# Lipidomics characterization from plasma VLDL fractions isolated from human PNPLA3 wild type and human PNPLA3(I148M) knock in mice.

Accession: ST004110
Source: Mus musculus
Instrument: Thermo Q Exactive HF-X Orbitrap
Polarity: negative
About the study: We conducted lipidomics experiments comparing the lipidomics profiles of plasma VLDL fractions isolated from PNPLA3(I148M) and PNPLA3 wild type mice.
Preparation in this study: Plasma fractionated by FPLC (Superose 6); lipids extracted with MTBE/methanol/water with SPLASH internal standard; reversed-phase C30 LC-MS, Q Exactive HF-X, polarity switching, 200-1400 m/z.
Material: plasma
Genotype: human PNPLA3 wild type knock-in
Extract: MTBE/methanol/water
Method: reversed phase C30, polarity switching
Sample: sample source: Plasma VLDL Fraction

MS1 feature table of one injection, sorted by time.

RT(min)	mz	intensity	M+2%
27.65	312.920	4.0e4	-
27.67	249.002	1.2e5	-
27.70	248.993	2.1e5	-
27.70	225.897	1.5e5	-
27.70	352.854	1.5e5	-
27.70	225.908	1.2e5	-
27.70	248.850	9.9e4	-
27.70	232.932	9.5e4	-
27.70	253.083	5.2e4	-
27.71	248.954	1.7e5	-
27.71	209.926	4.5e4	-
27.74	248.830	5.3e4	-
27.76	249.119	4.5e4	-
27.77	248.941	1.6e5	-
27.77	207.976	4.1e4	-
27.79	253.083	5.1e4	-
27.81	248.937	9.0e4	-
27.82	384.936	6.2e4	-
27.82	239.903	4.7e4	-
27.84	249.117	4.9e4	-
27.85	390.822	4.3e4	-
27.91	230.041	3.9e4	-
27.93	248.906	1.9e5	-
27.93	262.989	3.8e4	-
27.96	248.730	6.4e4	-
27.96	249.214	4.8e4	-
27.99	248.949	1.1e5	-
28.00	224.895	5.0e4	-
28.02	249.006	1.5e5	-
28.05	243.060	3.9e4	-
28.06	248.827	5.1e4	-
28.08	390.822	4.8e4	-
28.08	250.159	4.6e4	-
28.12	226.801	3.8e4	-
28.14	297.985	5.5e4	-
28.15	232.932	1.4e5	-
28.15	250.981	1.0e5	-
28.15	239.903	5.8e4	-
28.17	371.876	6.3e4	-
28.17	349.874	5.9e4	-
28.18	248.954	1.9e5	-
28.20	253.083	3.9e4	-
28.23	301.527	4.1e4	-
28.24	294.954	4.1e4	-
28.27	239.067	5.0e4	-
28.29	229.998	4.6e4	-
28.29	262.990	4.0e4	-
28.30	248.831	4.9e4	-
28.30	504.900	4.0e4	-
28.32	249.964	4.2e4	-
28.33	312.920	4.6e4	-
28.38	248.949	1.3e5	-
28.41	446.906	6.5e4	-
28.41	239.903	5.5e4	-
28.41	247.796	5.3e4	-
28.41	349.874	5.3e4	-
28.41	390.822	4.6e4	-
28.41	331.973	4.2e4	-
28.45	502.903	4.6e4	-
28.45	249.964	4.6e4	-
28.47	248.993	2.0e5	-
28.48	297.153	4.6e4	-
28.50	224.809	8.7e4	-
28.50	248.831	5.6e4	-
28.50	343.995	5.6e4	-
28.53	225.795	5.3e4	-
28.53	237.931	4.0e4	-
28.54	224.804	1.1e5	-
28.56	247.796	4.7e4	-
28.60	230.042	4.1e4	-
28.62	426.886	4.6e4	-
28.63	356.888	5.4e4	-
28.65	249.964	5.3e4	-
28.66	236.929	7.0e4	-
28.72	247.796	4.1e4	-
28.78	248.730	6.0e4	-
28.80	249.964	4.5e4	-
28.81	334.026	4.3e4	-
28.86	426.886	5.2e4	-
28.86	371.877	4.8e4	-
28.88	242.177	5.5e4	-
